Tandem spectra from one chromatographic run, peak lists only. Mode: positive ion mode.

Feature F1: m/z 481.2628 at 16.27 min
1. 52.053:9
2. 105.034:9
3. 110.070:15
4. 157.886:9
5. 183.997:9
6. 186.991:9
7. 192.905:13
8. 214.916:24
9. 248.896:11
10. 250.930:9
11. 310.172:10
12. 333.788:9
13. 394.874:14
14. 481.263:100

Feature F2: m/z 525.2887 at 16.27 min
1. 129.099:15
2. 140.083:13
3. 149.005:11
4. 206.871:11
5. 250.940:15
6. 313.196:13
7. 331.743:17
8. 355.274:11
9. 370.775:13
10. 385.130:20
11. 387.859:11
12. 427.464:16
13. 427.904:16
14. 525.287:100

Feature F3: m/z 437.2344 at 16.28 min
1. 130.935:10
2. 172.094:13
3. 214.918:18
4. 219.001:11
5. 256.840:10
6. 313.199:14
7. 323.869:13
8. 327.222:11
9. 347.854:10
10. 356.838:11
11. 358.820:10
12. 358.873:10
13. 394.784:10
14. 437.236:100

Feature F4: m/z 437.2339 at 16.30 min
1. 170.002:12
2. 175.064:14
3. 196.952:12
4. 212.220:13
5. 214.915:24
6. 276.862:11
7. 301.910:14
8. 315.333:11
9. 344.853:13
10. 353.175:12
11. 383.926:12
12. 398.286:12
13. 408.157:15
14. 437.236:100

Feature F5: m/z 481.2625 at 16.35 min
1. 186.174:11
2. 187.105:10
3. 214.916:12
4. 226.160:11
5. 316.375:9
6. 359.321:9
7. 368.273:11
8. 375.938:9
9. 388.858:9
10. 398.009:9
11. 403.724:13
12. 409.082:9
13. 423.168:9
14. 481.260:100

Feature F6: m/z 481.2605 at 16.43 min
1. 110.070:16
2. 209.130:16
3. 230.888:15
4. 297.169:14
5. 310.799:20
6. 316.064:15
7. 317.794:14
8. 326.855:15
9. 331.841:15
10. 337.061:18
11. 388.862:15
12. 406.493:17
13. 476.750:15
14. 481.262:100

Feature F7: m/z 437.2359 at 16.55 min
1. 108.095:14
2. 122.076:12
3. 172.092:15
4. 186.924:12
5. 258.836:14
6. 295.032:12
7. 304.871:12
8. 316.970:14
9. 325.406:12
10. 363.986:12
11. 364.827:13
12. 387.100:12
13. 388.283:12
14. 437.236:100

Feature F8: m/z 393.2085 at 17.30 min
1. 149.032:11
2. 150.995:10
3. 159.007:9
4. 189.047:10
5. 241.023:11
6. 303.193:11
7. 307.135:10
8. 309.149:14
9. 310.161:13
10. 311.164:12
11. 329.076:15
12. 329.174:13
13. 348.200:11
14. 393.208:100

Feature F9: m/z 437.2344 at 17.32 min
1. 136.932:21
2. 160.961:12
3. 170.988:12
4. 188.003:12
5. 224.052:13
6. 227.132:12
7. 229.918:12
8. 305.176:12
9. 324.879:12
10. 329.174:16
11. 330.904:15
12. 348.811:12
13. 391.033:12
14. 437.236:100

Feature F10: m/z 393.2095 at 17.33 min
1. 129.106:7
2. 149.023:10
3. 172.099:5
4. 209.024:6
5. 233.121:4
6. 285.087:4
7. 295.110:4
8. 305.126:4
9. 311.167:11
10. 327.163:5
11. 329.083:4
12. 329.176:9
13. 348.191:4
14. 393.210:100

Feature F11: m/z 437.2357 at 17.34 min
1. 129.112:3
2. 139.101:5
3. 158.085:3
4. 172.095:10
5. 219.116:3
6. 236.961:3
7. 281.132:3
8. 283.079:3
9. 302.056:3
10. 311.199:4
11. 344.219:5
12. 391.957:3
13. 403.812:3
14. 437.236:100

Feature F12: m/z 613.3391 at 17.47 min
1. 138.055:9
2. 173.126:8
3. 216.130:8
4. 248.073:10
5. 292.330:8
6. 380.922:9
7. 402.228:9
8. 417.414:8
9. 459.428:9
10. 480.189:10
11. 522.467:10
12. 537.725:8
13. 611.029:10
14. 613.339:100

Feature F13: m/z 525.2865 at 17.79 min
1. 96.091:13
2. 129.067:12
3. 147.114:12
4. 187.078:12
5. 217.134:12
6. 227.117:12
7. 243.101:12
8. 263.752:14
9. 274.987:14
10. 298.940:12
11. 342.940:13
12. 398.068:14
13. 479.259:13
14. 525.283:100

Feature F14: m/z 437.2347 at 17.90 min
1. 127.981:10
2. 144.106:12
3. 155.037:11
4. 158.081:12
5. 197.128:11
6. 214.020:10
7. 250.141:10
8. 273.897:11
9. 288.084:9
10. 321.206:9
11. 361.132:13
12. 369.147:10
13. 435.255:10
14. 437.234:100

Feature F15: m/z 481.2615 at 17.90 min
1. 144.066:9
2. 189.003:9
3. 220.932:10
4. 227.054:10
5. 249.064:10
6. 254.102:10
7. 285.072:10
8. 353.112:10
9. 376.998:9
10. 395.025:10
11. 427.913:12
12. 439.104:11
13. 461.236:9
14. 481.257:100

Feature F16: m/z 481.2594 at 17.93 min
1. 130.084:9
2. 170.913:8
3. 172.095:13
4. 179.112:7
5. 193.130:7
6. 254.102:11
7. 254.949:9
8. 256.908:8
9. 261.038:9
10. 274.167:8
11. 300.107:8
12. 348.025:7
13. 376.000:9
14. 481.261:100

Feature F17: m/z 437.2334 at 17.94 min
1. 158.081:30
2. 164.919:17
3. 172.095:12
4. 186.106:12
5. 199.031:12
6. 207.218:14
7. 212.123:12
8. 218.969:12
9. 239.145:12
10. 279.160:12
11. 326.278:12
12. 331.215:13
13. 341.202:13
14. 437.234:100

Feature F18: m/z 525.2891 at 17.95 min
1. 173.087:12
2. 219.110:11
3. 227.043:13
4. 238.125:12
5. 241.033:12
6. 245.124:11
7. 246.103:13
8. 292.079:11
9. 309.159:11
10. 361.439:11
11. 418.418:11
12. 463.121:12
13. 474.176:13
14. 525.289:100

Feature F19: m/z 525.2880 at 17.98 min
1. 126.043:7
2. 168.084:7
3. 203.141:12
4. 212.102:8
5. 254.100:10
6. 267.058:8
7. 294.128:9
8. 349.071:7
9. 365.155:8
10. 424.265:7
11. 442.714:8
12. 477.258:8
13. 494.813:7
14. 525.286:100

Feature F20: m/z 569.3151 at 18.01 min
1. 147.126:9
2. 164.921:9
3. 197.128:10
4. 243.055:9
5. 261.066:9
6. 276.955:10
7. 287.032:9
8. 300.000:9
9. 315.001:11
10. 331.211:10
11. 353.034:9
12. 421.004:11
13. 508.073:10
14. 569.311:100

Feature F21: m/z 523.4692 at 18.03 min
1. 115.988:83
2. 137.132:72
3. 140.080:67
4. 144.959:66
5. 168.110:73
6. 205.074:66
7. 222.931:77
8. 228.230:75
9. 301.171:66
10. 310.141:67
11. 314.077:68
12. 431.819:82
13. 446.784:81
14. 523.475:100

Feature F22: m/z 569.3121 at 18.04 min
1. 142.944:13
2. 172.096:13
3. 226.118:12
4. 239.101:12
5. 262.104:13
6. 286.117:11
7. 305.999:10
8. 322.960:13
9. 339.247:11
10. 350.963:12
11. 356.208:11
12. 471.227:14
13. 567.293:13
14. 569.309:100

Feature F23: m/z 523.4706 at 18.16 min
1. 95.085:81
2. 101.992:42
3. 102.056:37
4. 109.101:74
5. 123.116:42
6. 129.069:39
7. 142.099:39
8. 155.032:41
9. 206.909:48
10. 272.146:39
11. 309.155:38
12. 334.156:37
13. 381.209:39
14. 523.473:100

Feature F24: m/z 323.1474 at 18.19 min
1. 95.093:14
2. 153.083:9
3. 189.170:11
4. 198.137:11
5. 207.109:12
6. 211.934:10
7. 215.144:10
8. 221.101:11
9. 245.099:12
10. 251.130:37
11. 271.017:13
12. 278.013:13
13. 303.162:9
14. 323.145:100

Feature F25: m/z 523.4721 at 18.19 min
1. 96.086:26
2. 101.077:26
3. 127.977:30
4. 208.011:26
5. 214.958:25
6. 225.228:25
7. 250.128:24
8. 307.204:24
9. 309.239:25
10. 326.910:27
11. 333.201:25
12. 390.181:25
13. 400.226:25
14. 523.471:100

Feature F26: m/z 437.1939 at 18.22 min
1. 177.054:18
2. 179.059:21
3. 212.143:17
4. 218.043:19
5. 241.061:17
6. 259.121:18
7. 270.199:20
8. 277.167:17
9. 303.152:18
10. 376.131:17
11. 393.222:16
12. 393.825:16
13. 406.983:18
14. 437.193:100

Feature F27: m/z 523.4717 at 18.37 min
1. 95.086:42
2. 109.101:26
3. 109.951:24
4. 120.053:18
5. 123.120:26
6. 137.130:24
7. 138.136:20
8. 156.143:19
9. 165.888:18
10. 184.892:18
11. 208.215:26
12. 249.183:29
13. 325.180:19
14. 523.467:100

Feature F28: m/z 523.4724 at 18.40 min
1. 59.966:19
2. 95.087:32
3. 111.121:30
4. 123.121:34
5. 137.132:39
6. 143.151:24
7. 146.972:18
8. 207.211:32
9. 230.920:19
10. 230.953:21
11. 327.345:21
12. 354.953:19
13. 359.035:21
14. 523.470:100

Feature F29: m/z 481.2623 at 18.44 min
1. 110.057:7
2. 145.182:6
3. 172.099:9
4. 194.081:6
5. 213.117:6
6. 216.932:6
7. 238.165:7
8. 254.103:7
9. 265.145:6
10. 327.194:8
11. 335.229:6
12. 401.013:6
13. 439.279:6
14. 481.263:100

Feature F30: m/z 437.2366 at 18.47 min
1. 134.083:9
2. 137.004:8
3. 150.136:7
4. 173.077:7
5. 173.100:7
6. 177.011:8
7. 226.064:7
8. 271.216:7
9. 272.085:7
10. 276.146:7
11. 331.179:8
12. 381.287:8
13. 421.364:7
14. 437.237:100

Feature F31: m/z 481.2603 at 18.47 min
1. 113.100:7
2. 151.144:7
3. 158.081:6
4. 172.095:9
5. 173.103:7
6. 211.142:6
7. 213.104:7
8. 252.969:6
9. 287.167:6
10. 310.086:7
11. 315.242:8
12. 360.166:6
13. 409.328:6
14. 481.260:100

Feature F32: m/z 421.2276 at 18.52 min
1. 105.036:45
2. 146.982:100
3. 147.040:45
4. 149.021:57
5. 184.884:79
6. 199.025:43
7. 202.115:89
8. 221.056:54
9. 225.008:45
10. 231.138:50
11. 246.942:44
12. 267.124:59
13. 291.112:47
14. 365.140:44

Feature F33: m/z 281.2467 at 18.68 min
1. 121.031:25
2. 121.059:9
3. 124.052:9
4. 134.097:9
5. 135.114:11
6. 149.023:100
7. 159.070:10
8. 163.117:11
9. 167.027:9
10. 167.989:10
11. 178.150:9
12. 235.150:11
13. 263.229:10
14. 264.143:10

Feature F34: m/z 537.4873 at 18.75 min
1. 95.086:25
2. 110.103:15
3. 111.113:26
4. 125.139:15
5. 151.148:24
6. 152.003:20
7. 172.095:20
8. 184.887:20
9. 258.257:17
10. 301.133:16
11. 461.890:15
12. 523.403:15
13. 535.315:49
14. 537.485:100

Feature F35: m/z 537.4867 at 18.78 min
1. 95.085:26
2. 109.100:21
3. 127.079:8
4. 151.155:13
5. 172.092:8
6. 184.885:9
7. 231.077:8
8. 254.106:8
9. 409.183:10
10. 489.315:9
11. 495.291:11
12. 535.325:100
13. 535.405:10
14. 537.487:79

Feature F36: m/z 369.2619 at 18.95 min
1. 111.044:11
2. 121.101:10
3. 128.114:11
4. 142.975:11
5. 167.076:10
6. 167.107:10
7. 172.094:10
8. 175.157:13
9. 189.162:10
10. 214.786:11
11. 244.119:11
12. 292.858:10
13. 352.258:10
14. 369.261:100

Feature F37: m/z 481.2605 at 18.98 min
1. 93.070:7
2. 148.095:7
3. 163.147:8
4. 172.097:8
5. 184.898:9
6. 190.904:7
7. 254.095:7
8. 255.028:7
9. 285.140:7
10. 417.382:7
11. 431.263:8
12. 447.428:7
13. 479.329:10
14. 481.261:100

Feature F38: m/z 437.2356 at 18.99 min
1. 144.082:10
2. 149.044:9
3. 149.093:10
4. 180.995:10
5. 184.887:14
6. 185.879:9
7. 233.197:9
8. 284.811:9
9. 333.280:9
10. 343.224:9
11. 373.195:9
12. 391.286:9
13. 435.319:9
14. 437.233:100

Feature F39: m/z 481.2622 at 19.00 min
1. 76.092:8
2. 85.117:8
3. 97.104:6
4. 162.995:6
5. 186.109:7
6. 202.905:6
7. 213.024:7
8. 247.251:6
9. 317.097:6
10. 327.226:6
11. 363.133:8
12. 401.176:6
13. 440.429:7
14. 481.261:100

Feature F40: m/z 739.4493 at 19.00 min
1. 195.009:28
2. 197.151:13
3. 198.974:79
4. 199.977:14
5. 200.979:14
6. 216.987:19
7. 299.150:14
8. 369.193:13
9. 369.781:13
10. 475.229:14
11. 523.466:27
12. 549.484:13
13. 665.417:14
14. 739.451:100

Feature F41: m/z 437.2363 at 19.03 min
1. 122.102:9
2. 149.137:8
3. 151.151:6
4. 167.107:7
5. 184.888:9
6. 197.095:9
7. 200.863:6
8. 224.885:7
9. 237.114:7
10. 367.217:6
11. 386.311:6
12. 393.312:7
13. 435.303:7
14. 437.235:100

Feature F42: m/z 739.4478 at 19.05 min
1. 109.123:11
2. 119.085:11
3. 195.002:18
4. 198.973:79
5. 287.201:16
6. 288.193:14
7. 288.310:18
8. 299.250:12
9. 362.946:12
10. 475.247:18
11. 497.226:16
12. 523.467:40
13. 524.471:13
14. 739.450:100

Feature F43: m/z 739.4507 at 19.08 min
1. 125.134:9
2. 198.975:74
3. 207.032:9
4. 216.984:14
5. 305.163:8
6. 327.223:9
7. 467.151:8
8. 475.234:14
9. 497.221:15
10. 498.226:11
11. 523.464:12
12. 549.489:10
13. 569.305:10
14. 739.448:100

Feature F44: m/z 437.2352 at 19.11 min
1. 110.109:9
2. 144.092:9
3. 149.025:10
4. 151.151:9
5. 172.103:9
6. 184.890:18
7. 185.890:8
8. 186.226:10
9. 202.111:8
10. 378.181:9
11. 379.202:7
12. 390.326:9
13. 395.017:8
14. 437.233:100

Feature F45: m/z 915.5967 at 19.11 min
1. 113.125:6
2. 164.922:8
3. 172.103:6
4. 200.951:7
5. 218.143:7
6. 326.802:6
7. 346.784:6
8. 592.820:6
9. 722.922:6
10. 739.472:7
11. 740.759:6
12. 817.961:6
13. 876.276:7
14. 915.602:100

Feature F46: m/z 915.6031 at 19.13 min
1. 96.090:4
2. 128.954:4
3. 184.892:4
4. 257.077:4
5. 349.171:5
6. 387.276:4
7. 478.323:4
8. 614.819:4
9. 693.632:4
10. 753.588:4
11. 831.994:4
12. 866.746:5
13. 909.826:4
14. 915.598:100

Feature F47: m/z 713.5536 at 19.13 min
1. 111.116:6
2. 123.117:16
3. 195.003:100
4. 299.253:8
5. 327.290:10
6. 328.297:7
7. 369.262:9
8. 475.239:7
9. 523.472:43
10. 524.476:6
11. 525.476:8
12. 538.488:23
13. 539.496:9
14. 545.452:7

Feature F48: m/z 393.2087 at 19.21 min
1. 90.976:12
2. 98.975:12
3. 121.103:12
4. 149.024:29
5. 178.976:13
6. 184.973:14
7. 193.130:12
8. 203.019:12
9. 254.104:12
10. 286.124:12
11. 289.111:13
12. 323.247:14
13. 346.173:14
14. 393.210:100

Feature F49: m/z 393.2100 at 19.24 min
1. 109.075:12
2. 113.030:9
3. 123.128:10
4. 133.107:9
5. 149.024:14
6. 164.996:9
7. 173.009:12
8. 182.082:10
9. 184.885:10
10. 190.923:9
11. 207.072:11
12. 328.179:9
13. 391.178:14
14. 393.208:100

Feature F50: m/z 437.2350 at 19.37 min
1. 119.083:8
2. 140.066:10
3. 169.060:8
4. 184.888:16
5. 247.213:9
6. 278.174:8
7. 296.119:8
8. 316.213:8
9. 331.338:8
10. 333.832:9
11. 339.745:8
12. 351.199:8
13. 386.385:8
14. 437.236:100

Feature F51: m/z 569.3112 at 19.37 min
1. 96.090:8
2. 172.983:8
3. 195.046:8
4. 195.143:8
5. 205.015:9
6. 242.851:7
7. 280.966:8
8. 297.026:7
9. 337.105:9
10. 348.889:9
11. 371.308:9
12. 455.452:8
13. 513.468:7
14. 569.314:100

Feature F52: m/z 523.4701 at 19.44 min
1. 95.087:20
2. 121.102:22
3. 151.143:23
4. 158.081:20
5. 170.991:19
6. 172.095:20
7. 184.892:23
8. 196.027:22
9. 219.171:24
10. 223.035:20
11. 225.231:20
12. 365.124:22
13. 389.811:22
14. 523.470:100

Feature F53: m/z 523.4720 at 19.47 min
1. 109.098:16
2. 111.115:18
3. 120.987:16
4. 123.118:30
5. 151.149:20
6. 177.125:17
7. 207.210:30
8. 210.092:16
9. 286.979:17
10. 302.830:16
11. 333.041:16
12. 392.969:17
13. 426.073:17
14. 523.470:100

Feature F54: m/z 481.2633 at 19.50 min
1. 128.959:7
2. 172.097:6
3. 187.114:6
4. 227.114:7
5. 267.162:6
6. 301.144:6
7. 312.969:6
8. 338.863:6
9. 342.194:6
10. 344.976:7
11. 358.854:6
12. 364.153:6
13. 479.236:7
14. 481.262:100

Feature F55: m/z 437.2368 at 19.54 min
1. 84.011:10
2. 168.058:9
3. 212.102:9
4. 226.958:9
5. 243.101:10
6. 252.871:9
7. 269.053:10
8. 276.800:9
9. 278.821:9
10. 295.821:9
11. 299.828:9
12. 392.193:9
13. 435.216:13
14. 437.236:100

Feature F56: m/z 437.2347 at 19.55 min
1. 74.996:13
2. 137.130:9
3. 164.919:9
4. 168.010:9
5. 169.989:10
6. 184.885:19
7. 193.017:11
8. 250.040:9
9. 263.077:10
10. 329.928:9
11. 330.817:9
12. 375.198:9
13. 435.225:10
14. 437.236:100

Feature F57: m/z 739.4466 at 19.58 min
1. 98.991:17
2. 195.003:15
3. 198.973:100
4. 217.018:13
5. 231.087:11
6. 247.967:11
7. 287.187:11
8. 369.934:11
9. 397.011:12
10. 405.156:14
11. 497.239:13
12. 510.662:12
13. 577.529:11
14. 739.448:48

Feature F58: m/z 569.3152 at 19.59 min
1. 140.069:13
2. 172.097:11
3. 173.095:13
4. 184.893:13
5. 265.906:12
6. 312.821:11
7. 323.057:10
8. 325.804:11
9. 344.204:12
10. 362.221:14
11. 368.303:12
12. 379.143:13
13. 566.608:13
14. 569.313:100

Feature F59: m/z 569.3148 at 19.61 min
1. 107.085:8
2. 130.090:8
3. 184.980:8
4. 248.806:11
5. 254.102:9
6. 292.939:8
7. 336.919:8
8. 359.890:7
9. 366.136:7
10. 400.122:9
11. 433.287:9
12. 478.070:9
13. 487.171:9
14. 569.312:100

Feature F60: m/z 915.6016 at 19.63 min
1. 109.029:9
2. 187.141:8
3. 198.969:8
4. 270.062:8
5. 299.264:10
6. 336.926:9
7. 337.109:9
8. 363.171:9
9. 372.857:12
10. 442.284:9
11. 683.299:10
12. 754.794:9
13. 913.433:14
14. 915.602:100

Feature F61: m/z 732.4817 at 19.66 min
1. 111.113:10
2. 125.130:6
3. 134.079:5
4. 167.027:6
5. 195.003:100
6. 196.011:8
7. 196.064:5
8. 207.208:7
9. 225.221:10
10. 369.261:15
11. 387.281:8
12. 475.241:6
13. 537.489:18
14. 559.472:6

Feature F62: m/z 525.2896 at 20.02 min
1. 115.083:14
2. 124.154:12
3. 143.077:18
4. 236.885:12
5. 238.220:11
6. 277.115:12
7. 325.370:11
8. 374.787:13
9. 396.006:12
10. 408.395:12
11. 408.773:11
12. 434.800:12
13. 488.963:11
14. 525.287:100

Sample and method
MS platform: maXis
Run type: blank
Dataset: Cave Bacteria Metabolic Profiling
Keywords: Cave Bacteria
Repository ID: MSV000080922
